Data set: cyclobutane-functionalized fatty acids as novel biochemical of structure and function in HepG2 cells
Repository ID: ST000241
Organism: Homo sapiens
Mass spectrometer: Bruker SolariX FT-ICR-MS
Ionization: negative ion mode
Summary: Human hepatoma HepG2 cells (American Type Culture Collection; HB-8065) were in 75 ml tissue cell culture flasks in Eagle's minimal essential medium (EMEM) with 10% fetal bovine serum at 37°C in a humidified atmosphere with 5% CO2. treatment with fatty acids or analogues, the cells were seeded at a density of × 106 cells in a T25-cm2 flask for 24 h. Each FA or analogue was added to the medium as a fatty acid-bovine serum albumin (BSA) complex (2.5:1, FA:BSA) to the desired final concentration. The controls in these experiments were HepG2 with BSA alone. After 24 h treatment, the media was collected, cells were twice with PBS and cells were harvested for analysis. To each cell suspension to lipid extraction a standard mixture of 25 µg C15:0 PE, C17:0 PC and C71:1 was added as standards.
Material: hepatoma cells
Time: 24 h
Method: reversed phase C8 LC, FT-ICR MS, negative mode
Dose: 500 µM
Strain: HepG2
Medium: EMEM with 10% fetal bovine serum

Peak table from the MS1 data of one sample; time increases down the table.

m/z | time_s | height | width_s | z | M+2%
451.446 | 1618 | 7.6e4 | 7 | - | -
728.507 | 1619 | 1.3e5 | 15 | - | -
669.554 | 1620 | 1.3e5 | 12 | - | -
259.193 | 1620 | 7.7e4 | 13 | - | -
709.594 | 1621 | 1.0e5 | 11 | - | -
779.547 | 1623 | 1.2e5 | 6 | - | -
258.858 | 1623 | 1.3e5 | 108 | - | -
700.486 | 1623 | 9.0e4 | 21 | - | -
230.882 | 1624 | 7.1e4 | 5 | - | -
764.506 | 1625 | 1.0e5 | 8 | - | -
683.580 | 1625 | 7.7e4 | 8 | - | -
1529.066 | 1626 | 1.3e5 | 14 | - | -
842.651 | 1626 | 1.2e5 | 9 | - | -
770.525 | 1626 | 1.2e5 | 16 | - | -
768.476 | 1626 | 9.7e4 | 6 | - | -
769.495 | 1626 | 9.2e4 | 7 | - | -
692.590 | 1626 | 8.4e4 | 6 | - | -
859.669 | 1626 | 8.3e4 | 10 | - | -
776.498 | 1628 | 1.0e5 | 26 | - | -
774.492 | 1628 | 9.2e4 | 8 | - | -
1536.034 | 1629 | 1.1e5 | 7 | - | -
832.533 | 1629 | 1.1e5 | 17 | - | -
838.560 | 1629 | 1.0e5 | 17 | - | -
802.521 | 1630 | 1.2e5 | 31 | - | -
857.652 | 1630 | 1.0e5 | 13 | - | -
269.486 | 1630 | 8.1e4 | 10 | - | -
769.578 | 1631 | 1.3e5 | 12 | - | -
838.518 | 1631 | 1.3e5 | 33 | - | -
779.547 | 1632 | 1.1e5 | 7 | - | -
717.511 | 1633 | 1.1e5 | 13 | - | -
279.532 | 1633 | 7.0e4 | 11 | - | -
857.589 | 1636 | 1.0e5 | 13 | - | -
1473.070 | 1637 | 9.9e4 | 8 | - | -
726.528 | 1638 | 9.1e4 | 18 | - | -
259.193 | 1638 | 6.8e4 | 5 | - | -
844.511 | 1640 | 1.1e5 | 15 | - | -
681.610 | 1642 | 1.2e5 | 13 | - | -
777.512 | 1642 | 1.1e5 | 6 | - | -
1537.038 | 1643 | 1.1e5 | 9 | - | -
804.539 | 1646 | 1.1e5 | 10 | - | -
256.864 | 1648 | 1.0e5 | 39 | - | -
513.080 | 1648 | 8.1e4 | 13 | - | -
743.487 | 1648 | 8.3e4 | 9 | - | -
742.469 | 1648 | 7.7e4 | 9 | - | -
504.071 | 1649 | 7.7e4 | 13 | - | -
742.568 | 1650 | 1.2e5 | 20 | - | -
153.719 | 1650 | 1.0e5 | 40 | - | -
371.265 | 1650 | 8.8e4 | 15 | - | -
828.087 | 1651 | 7.9e4 | 7 | - | -
512.745 | 1652 | 9.0e4 | 10 | - | -
776.498 | 1652 | 9.0e4 | 7 | - | -
833.534 | 1653 | 8.0e4 | 8 | - | -
148.515 | 1653 | 7.5e4 | 13 | - | -
153.920 | 1653 | 6.0e4 | 8 | - | -
805.515 | 1654 | 9.8e4 | 17 | - | -
279.532 | 1654 | 5.7e4 | 7 | - | -
832.533 | 1657 | 1.3e5 | 15 | - | -
371.780 | 1657 | 8.3e4 | 13 | - | -
802.560 | 1658 | 8.7e4 | 12 | - | -
782.551 | 1660 | 1.1e5 | 27 | - | -
278.830 | 1661 | 1.3e5 | 10 | - | -
796.557 | 1661 | 8.6e4 | 10 | - | -
696.627 | 1665 | 1.0e5 | 9 | - | -
840.559 | 1665 | 9.4e4 | 15 | - | -
804.540 | 1667 | 1.2e5 | 12 | - | -
744.566 | 1668 | 1.2e5 | 5 | - | -
747.566 | 1668 | 9.9e4 | 9 | - | -
259.193 | 1669 | 7.8e4 | 33 | - | -
772.559 | 1671 | 1.3e5 | 38 | 1 | -
716.509 | 1671 | 9.0e4 | 13 | - | -
782.553 | 1672 | 1.3e5 | 7 | - | -
797.571 | 1672 | 9.1e4 | 4 | - | -
256.867 | 1673 | 5.8e4 | 4 | - | -
719.494 | 1674 | 1.2e5 | 25 | - | -
767.525 | 1674 | 1.1e5 | 17 | - | -
807.530 | 1674 | 9.7e4 | 8 | - | -
752.543 | 1674 | 1.3e5 | 27 | - | -
1535.042 | 1674 | 1.3e5 | 6 | - | -
1463.025 | 1674 | 1.2e5 | 4 | - | -
857.589 | 1674 | 1.1e5 | 11 | - | -
793.515 | 1674 | 8.3e4 | 4 | - | -
853.558 | 1675 | 1.2e5 | 21 | - | -
718.462 | 1675 | 6.9e4 | 12 | - | -
359.266 | 1676 | 9.0e4 | 21 | - | -
359.779 | 1676 | 8.0e4 | 21 | - | -
143.715 | 1678 | 9.3e4 | 20 | - | -
1421.046 | 1679 | 9.4e4 | 9 | - | -
372.286 | 1679 | 8.2e4 | 17 | - | -
271.531 | 1679 | 6.4e4 | 8 | - | -
716.508 | 1683 | 8.6e4 | 5 | - | -
718.574 | 1683 | 9.6e4 | 22 | - | -
747.566 | 1689 | 1.2e5 | 13 | - | -
288.174 | 1691 | 1.0e5 | 8 | - | -
971.764 | 1692 | 9.0e4 | 10 | - | -
756.538 | 1692 | 1.3e5 | 31 | - | -
830.504 | 1692 | 6.8e4 | 8 | - | -
779.559 | 1696 | 1.1e5 | 10 | - | -
997.776 | 1698 | 1.2e5 | 12 | - | -
264.867 | 1699 | 6.8e4 | 4 | - | -
827.083 | 1707 | 9.4e4 | 5 | - | -
443.879 | 1711 | 8.6e4 | 16 | 2 | -
975.737 | 1717 | 7.4e4 | 10 | - | -
671.068 | 1720 | 1.2e5 | 14 | - | -
828.556 | 1721 | 1.1e5 | 22 | - | -
815.544 | 1721 | 1.1e5 | 17 | - | -
769.541 | 1725 | 1.2e5 | 10 | - | -
827.084 | 1725 | 1.0e5 | 17 | - | -
778.531 | 1726 | 1.3e5 | 14 | - | -
952.742 | 1726 | 1.0e5 | 14 | - | -
742.523 | 1726 | 9.9e4 | 4 | - | -
719.527 | 1729 | 1.2e5 | 16 | - | -
862.535 | 1731 | 7.3e4 | 4 | - | -
805.560 | 1732 | 1.1e5 | 23 | - | -
770.553 | 1733 | 1.2e5 | 18 | - | -
776.545 | 1733 | 9.5e4 | 7 | - | -
1024.794 | 1734 | 1.2e5 | 8 | - | -
397.295 | 1734 | 9.7e4 | 31 | - | -
795.525 | 1735 | 1.2e5 | 25 | - | -
889.713 | 1735 | 9.0e4 | 7 | - | -
671.069 | 1735 | 1.3e5 | 11 | - | -
258.858 | 1743 | 5.5e4 | 5 | - | -
796.576 | 1745 | 7.9e4 | 6 | - | -
748.552 | 1746 | 1.2e5 | 9 | - | -
794.511 | 1749 | 9.2e4 | 4 | - | -
317.942 | 1751 | 5.8e4 | 6 | - | -
650.133 | 1753 | 6.4e4 | 4 | - | -
968.772 | 1761 | 9.0e4 | 10 | - | -
329.935 | 1761 | 5.7e4 | 5 | - | -
326.615 | 1766 | 6.6e4 | 6 | - | -
972.756 | 1769 | 9.8e4 | 10 | - | -
982.816 | 1770 | 1.3e5 | 7 | - | -
318.614 | 1771 | 1.2e5 | 11 | 3 | -
931.770 | 1774 | 1.0e5 | 4 | - | -
347.281 | 1774 | 6.5e4 | 9 | - | -
796.572 | 1775 | 8.4e4 | 12 | - | -
827.083 | 1778 | 1.1e5 | 23 | - | -
1011.809 | 1781 | 1.3e5 | 8 | - | -
503.929 | 1784 | 1.1e5 | 12 | - | -
336.629 | 1787 | 9.9e4 | 13 | - | -
504.431 | 1787 | 6.8e4 | 9 | - | -
797.571 | 1793 | 1.3e5 | 37 | - | -
258.858 | 1798 | 5.4e4 | 20 | - | -
671.068 | 1801 | 1.2e5 | 14 | - | -
775.515 | 1801 | 1.1e5 | 8 | - | -
778.531 | 1802 | 1.1e5 | 14 | - | -
742.524 | 1803 | 6.6e4 | 5 | - | -
256.867 | 1806 | 1.0e5 | 42 | - | -
257.201 | 1810 | 6.6e4 | 8 | - | -
671.069 | 1813 | 1.0e5 | 13 | - | -
718.523 | 1813 | 8.9e4 | 8 | - | -
1025.789 | 1816 | 1.3e5 | 10 | - | -
775.515 | 1817 | 8.8e4 | 13 | - | -
982.786 | 1821 | 1.0e5 | 10 | - | -
815.543 | 1821 | 9.3e4 | 13 | - | -
830.573 | 1826 | 8.7e4 | 11 | - | -
459.196 | 1827 | 8.6e4 | 9 | - | -
258.858 | 1828 | 5.6e4 | 10 | - | -
742.523 | 1829 | 9.5e4 | 11 | - | -
806.572 | 1830 | 1.0e5 | 17 | - | -
839.539 | 1830 | 8.5e4 | 7 | - | -
808.566 | 1835 | 1.1e5 | 20 | - | -
805.560 | 1835 | 1.1e5 | 8 | - | -
829.558 | 1838 | 1.1e5 | 25 | - | -
750.568 | 1840 | 7.3e4 | 7 | - | -
775.514 | 1847 | 1.0e5 | 19 | - | -
808.565 | 1848 | 1.1e5 | 8 | - | -
751.515 | 1857 | 9.2e4 | 16 | - | -
258.858 | 1857 | 6.6e4 | 23 | - | -
775.513 | 1858 | 8.9e4 | 11 | - | -
768.537 | 1862 | 1.1e5 | 21 | - | -
671.068 | 1863 | 1.0e5 | 32 | - | -
830.572 | 1863 | 9.4e4 | 15 | - | -
806.573 | 1865 | 1.3e5 | 32 | - | -
827.084 | 1868 | 1.2e5 | 10 | - | -
805.560 | 1874 | 1.3e5 | 34 | - | -
258.858 | 1877 | 6.4e4 | 13 | - | -
776.508 | 1879 | 1.2e5 | 11 | - | -
671.068 | 1880 | 9.8e4 | 8 | - | -
459.197 | 1885 | 6.6e4 | 7 | - | -
750.569 | 1887 | 9.8e4 | 5 | - | -
795.554 | 1892 | 1.0e5 | 13 | - | -
671.068 | 1895 | 1.1e5 | 5 | - | -
806.572 | 1895 | 1.1e5 | 21 | - | -
805.560 | 1896 | 1.1e5 | 6 | - | -
766.523 | 1902 | 1.0e5 | 13 | - | -
776.508 | 1906 | 1.2e5 | 23 | - | -
258.858 | 1906 | 6.1e4 | 13 | - | -
805.561 | 1907 | 1.2e5 | 5 | - | -
751.516 | 1907 | 1.0e5 | 18 | - | -
775.513 | 1913 | 9.3e4 | 6 | - | -
671.068 | 1916 | 8.4e4 | 28 | - | -
827.083 | 1918 | 1.2e5 | 6 | - | -
806.574 | 1922 | 9.7e4 | 14 | - | -
751.514 | 1925 | 9.0e4 | 8 | - | -
827.084 | 1928 | 1.2e5 | 9 | - | -
795.555 | 1930 | 8.3e4 | 8 | - | -
223.036 | 1934 | 5.0e4 | 7 | - | -
830.572 | 1936 | 9.5e4 | 9 | - | -
258.858 | 1940 | 6.6e4 | 43 | - | -
827.083 | 1943 | 1.1e5 | 8 | - | -
